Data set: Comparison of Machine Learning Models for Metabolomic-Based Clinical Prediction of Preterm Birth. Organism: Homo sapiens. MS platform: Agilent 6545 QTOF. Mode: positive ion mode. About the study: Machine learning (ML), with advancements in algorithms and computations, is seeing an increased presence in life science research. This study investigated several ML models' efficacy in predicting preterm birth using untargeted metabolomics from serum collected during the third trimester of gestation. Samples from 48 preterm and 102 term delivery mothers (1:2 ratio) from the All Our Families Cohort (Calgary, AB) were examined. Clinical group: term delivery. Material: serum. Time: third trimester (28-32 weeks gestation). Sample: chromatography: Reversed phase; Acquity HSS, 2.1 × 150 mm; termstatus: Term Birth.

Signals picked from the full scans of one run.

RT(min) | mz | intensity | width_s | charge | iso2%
4.62 | 251.175 | 6.6e2 | 4 | - | -
4.62 | 402.235 | 1.8e3 | 4 | 1 | -
4.62 | 227.089 | 1.3e3 | 4 | - | -
4.62 | 193.083 | 9.7e2 | 4 | - | -
4.62 | 509.219 | 6.8e2 | 3 | - | -
4.63 | 128.107 | 6.6e2 | 4 | - | -
4.63 | 211.143 | 1.0e3 | 3 | - | -
4.63 | 117.549 | 7.0e2 | 4 | - | -
4.63 | 694.892 | 5.8e2 | 13 | 2 | -
4.64 | 239.089 | 2.9e3 | 4 | - | -
4.64 | 225.074 | 1.9e3 | 4 | - | -
4.64 | 842.476 | 5.3e2 | 15 | - | -
4.65 | 451.250 | 1.8e3 | 3 | - | -
4.65 | 663.874 | 1.4e3 | 12 | 1 | -
4.65 | 672.879 | 1.2e3 | 13 | 1 | -
4.65 | 615.347 | 6.6e2 | 16 | 2 | -
4.65 | 968.554 | 6.3e2 | 11 | - | -
4.65 | 469.277 | 8.4e2 | 6 | 1 | -
4.65 | 616.341 | 6.4e2 | 20 | - | -
4.65 | 139.075 | 6.1e2 | 6 | - | -
4.66 | 671.876 | 6.9e2 | 17 | - | -
4.66 | 805.448 | 5.1e2 | 15 | - | -
4.66 | 719.409 | 1.9e3 | 16 | - | -
4.66 | 234.123 | 1.6e3 | 3 | - | -
4.66 | 673.381 | 1.0e3 | 13 | - | -
4.67 | 652.883 | 6.3e2 | 13 | - | -
4.67 | 263.125 | 5.4e2 | 5 | - | -
4.67 | 664.376 | 1.2e3 | 14 | - | -
4.67 | 205.044 | 9.3e2 | 4 | - | -
4.67 | 587.336 | 7.2e2 | 13 | - | -
4.67 | 243.114 | 5.6e2 | 4 | - | -
4.67 | 660.875 | 5.3e2 | 13 | 2 | -
4.68 | 183.063 | 3.6e3 | 3 | - | -
4.68 | 539.266 | 9.4e2 | 3 | - | -
4.68 | 120.531 | 8.7e2 | 4 | - | -
4.68 | 622.355 | 7.6e2 | 21 | - | -
4.68 | 385.242 | 6.6e2 | 3 | - | -
4.68 | 609.308 | 6.6e2 | 4 | - | -
4.68 | 275.125 | 1.0e3 | 3 | - | -
4.68 | 233.114 | 9.4e2 | 4 | - | -
4.68 | 266.100 | 7.8e2 | 4 | - | -
4.68 | 641.892 | 7.6e2 | 9 | 2 | -
4.69 | 427.741 | 6.1e2 | 10 | - | -
4.70 | 273.130 | 1.2e3 | 5 | - | -
4.70 | 279.120 | 7.5e2 | 7 | - | -
4.70 | 531.802 | 7.0e2 | 13 | - | -
4.70 | 286.237 | 1.7e3 | 3 | 1 | -
4.70 | 471.195 | 1.5e3 | 4 | 1 | 34
4.70 | 163.550 | 1.3e3 | 4 | 2 | -
4.70 | 350.224 | 1.3e3 | 7 | 2 | -
4.70 | 217.143 | 1.3e3 | 3 | - | -
4.70 | 699.441 | 1.2e3 | 12 | 1 | -
4.70 | 261.157 | 9.7e2 | 3 | - | -
4.70 | 697.425 | 6.3e2 | 13 | - | -
4.71 | 229.107 | 2.8e3 | 3 | 1 | -
4.71 | 211.058 | 8.5e2 | 3 | - | -
4.71 | 369.198 | 6.7e2 | 13 | - | -
4.71 | 805.960 | 6.2e2 | 12 | 2 | -
4.71 | 672.375 | 5.7e2 | 15 | - | -
4.71 | 372.258 | 5.2e2 | 6 | - | -
4.71 | 283.151 | 9.0e2 | 7 | - | -
4.71 | 727.410 | 8.8e2 | 14 | 2 | -
4.71 | 283.007 | 5.4e2 | 2 | - | -
4.71 | 587.837 | 5.1e2 | 13 | - | -
4.72 | 471.737 | 3.0e3 | 3 | 2 | -
4.72 | 386.204 | 2.8e3 | 3 | 1 | -
4.72 | 728.413 | 1.5e3 | 11 | 2 | -
4.72 | 719.910 | 1.3e3 | 12 | 2 | -
4.72 | 397.159 | 8.8e2 | 8 | - | -
4.72 | 189.051 | 6.2e2 | 4 | - | -
4.72 | 670.882 | 6.1e2 | 16 | - | -
4.72 | 724.429 | 6.0e2 | 13 | - | -
4.72 | 211.131 | 5.1e2 | 5 | - | -
4.72 | 736.441 | 1.9e3 | 18 | - | -
4.72 | 775.444 | 1.4e3 | 10 | 2 | -
4.72 | 301.161 | 8.6e2 | 9 | - | -
4.72 | 783.444 | 7.0e2 | 13 | - | -
4.72 | 112.533 | 6.1e2 | 4 | - | -
4.72 | 784.950 | 5.6e2 | 10 | - | -
4.72 | 291.080 | 5.1e2 | 3 | - | -
4.73 | 241.104 | 2.8e3 | 4 | 1 | -
4.73 | 335.135 | 2.5e3 | 3 | 1 | -
4.73 | 283.114 | 1.9e3 | 6 | - | -
4.73 | 784.449 | 1.3e3 | 10 | 1 | -
4.73 | 564.355 | 5.2e2 | 3 | - | -
4.73 | 219.099 | 2.2e3 | 3 | - | -
4.73 | 238.180 | 1.9e3 | 3 | - | -
4.73 | 678.396 | 1.1e3 | 15 | - | -
4.73 | 734.422 | 5.9e2 | 18 | - | -
4.74 | 330.190 | 1.0e3 | 4 | - | -
4.74 | 789.463 | 8.9e2 | 18 | - | -
4.75 | 103.054 | 8.8e2 | 4 | - | -
4.75 | 677.398 | 2.7e3 | 12 | - | -
4.75 | 774.942 | 1.4e3 | 11 | - | -
4.75 | 726.415 | 6.2e2 | 16 | - | -
4.75 | 697.926 | 5.1e2 | 11 | - | -
4.76 | 597.766 | 1.8e3 | 3 | 2 | -
4.76 | 608.756 | 1.6e3 | 3 | 2 | -
4.76 | 830.477 | 1.6e3 | 14 | - | -
4.76 | 265.104 | 1.4e3 | 5 | - | -
4.76 | 411.495 | 1.2e3 | 3 | 3 | -
4.76 | 279.096 | 9.6e2 | 3 | - | -
4.76 | 782.944 | 8.6e2 | 14 | - | -
4.76 | 416.750 | 5.8e2 | 10 | - | -
4.76 | 289.160 | 5.6e2 | 12 | - | -
4.76 | 921.429 | 5.2e2 | 4 | - | -
4.76 | 616.739 | 6.6e2 | 3 | 2 | -
4.77 | 783.947 | 1.4e3 | 11 | - | -
4.77 | 168.138 | 1.1e3 | 3 | - | -
4.77 | 592.345 | 1.0e3 | 12 | 1 | -
4.77 | 642.869 | 7.8e2 | 11 | 2 | -
4.77 | 363.478 | 1.1e3 | 3 | 3 | -
4.77 | 544.713 | 6.8e2 | 3 | 2 | -
4.77 | 781.949 | 5.8e2 | 17 | - | -
4.77 | 753.457 | 5.2e2 | 12 | - | -
4.78 | 525.739 | 2.1e3 | 3 | 2 | -
4.78 | 830.978 | 1.1e3 | 12 | - | -
4.78 | 838.479 | 8.1e2 | 14 | - | -
4.78 | 253.140 | 7.8e2 | 9 | - | -
4.78 | 536.730 | 6.8e2 | 4 | 2 | -
4.78 | 451.218 | 5.7e2 | 3 | - | -
4.78 | 329.156 | 5.6e2 | 7 | - | -
4.78 | 218.115 | 5.6e2 | 3 | - | -
4.78 | 637.282 | 5.5e2 | 3 | - | -
4.78 | 791.457 | 5.3e2 | 18 | - | -
4.78 | 255.120 | 2.3e3 | 4 | 1 | -
4.78 | 554.250 | 1.2e3 | 4 | 2 | -
4.78 | 414.235 | 9.0e2 | 20 | - | -
4.78 | 209.114 | 8.6e2 | 9 | - | -
4.78 | 495.276 | 8.4e2 | 4 | - | -
4.78 | 682.357 | 6.9e2 | 3 | - | -
4.78 | 896.018 | 6.7e2 | 12 | - | -
4.78 | 573.223 | 5.7e2 | 3 | - | -
4.79 | 580.260 | 1.0e3 | 3 | - | -
4.79 | 260.185 | 9.2e2 | 3 | - | -
4.79 | 382.485 | 7.6e2 | 3 | 3 | -
4.79 | 791.597 | 6.1e2 | 4 | - | -
4.79 | 251.175 | 2.3e3 | 3 | - | -
4.79 | 791.999 | 1.6e3 | 4 | - | -
4.79 | 839.481 | 1.5e3 | 11 | 2 | -
4.79 | 792.199 | 1.3e3 | 4 | - | -
4.79 | 405.759 | 1.1e3 | 12 | - | -
4.79 | 831.479 | 9.8e2 | 16 | - | -
4.79 | 121.088 | 8.8e2 | 4 | - | -
4.79 | 682.102 | 8.3e2 | 3 | - | -
4.79 | 989.496 | 6.3e2 | 4 | 2 | -
4.80 | 126.091 | 2.5e3 | 4 | - | -
4.80 | 391.193 | 1.7e3 | 6 | - | -
4.80 | 791.799 | 1.4e3 | 4 | - | -
4.80 | 674.253 | 1.4e3 | 4 | 2 | -
4.80 | 895.517 | 1.1e3 | 12 | - | -
4.80 | 792.400 | 7.9e2 | 5 | - | -
4.80 | 221.078 | 5.8e2 | 5 | - | -
4.80 | 735.921 | 5.2e2 | 16 | - | -
4.80 | 989.746 | 5.1e2 | 4 | - | -
4.81 | 449.838 | 2.2e3 | 4 | 3 | -
4.81 | 677.260 | 7.7e2 | 4 | 2 | -
4.81 | 139.075 | 3.5e3 | 3 | - | -
4.81 | 269.136 | 2.8e3 | 5 | 1 | -
4.81 | 253.104 | 2.4e3 | 4 | - | -
4.81 | 211.143 | 8.9e2 | 3 | - | -
4.81 | 455.162 | 6.4e2 | 4 | 3 | -
4.81 | 685.102 | 6.1e2 | 3 | - | -
4.81 | 790.953 | 5.7e2 | 15 | - | -
4.82 | 864.407 | 1.5e3 | 3 | 1 | -
4.82 | 895.014 | 1.2e3 | 11 | - | -
4.82 | 565.224 | 9.1e2 | 4 | 2 | -
4.82 | 576.215 | 8.6e2 | 4 | 2 | -
4.82 | 655.935 | 8.5e2 | 6 | - | -
4.82 | 432.709 | 6.5e2 | 3 | 2 | -
4.82 | 838.977 | 6.2e2 | 12 | - | -
4.82 | 389.801 | 5.5e2 | 3 | 3 | -
4.82 | 406.260 | 5.5e2 | 13 | - | -
4.82 | 861.996 | 5.1e2 | 14 | - | -
4.82 | 165.089 | 2.2e3 | 3 | - | -
4.82 | 580.345 | 9.7e2 | 4 | 1 | 28
4.82 | 951.050 | 9.4e2 | 12 | 1 | -
4.82 | 819.666 | 5.5e2 | 6 | - | -
4.82 | 685.354 | 5.3e2 | 4 | - | -
4.82 | 846.989 | 5.1e2 | 15 | - | -
4.83 | 446.294 | 2.3e3 | 3 | 1 | -
4.83 | 676.669 | 1.5e3 | 4 | 3 | -
4.83 | 260.139 | 1.4e3 | 3 | - | -
4.83 | 886.513 | 1.2e3 | 13 | 2 | -
4.83 | 698.405 | 8.3e2 | 14 | 1 | -
4.83 | 894.013 | 6.5e2 | 15 | - | -
4.83 | 845.489 | 6.2e2 | 23 | - | -
4.83 | 272.185 | 2.0e3 | 4 | - | -
4.83 | 655.534 | 1.3e3 | 5 | - | -
4.83 | 819.417 | 8.6e2 | 5 | - | -
4.83 | 950.046 | 6.0e2 | 11 | - | -
4.84 | 613.339 | 2.3e3 | 3 | 1 | -
4.84 | 655.735 | 1.2e3 | 7 | - | -
4.84 | 942.547 | 8.6e2 | 14 | - | -
4.84 | 184.133 | 5.5e2 | 3 | - | -
4.84 | 95.086 | 5.4e2 | 5 | - | -
4.84 | 595.346 | 5.2e2 | 16 | - | -
4.84 | 318.164 | 1.8e3 | 3 | 2 | -
4.84 | 224.126 | 1.4e3 | 3 | - | -
4.84 | 191.068 | 1.1e3 | 4 | - | -
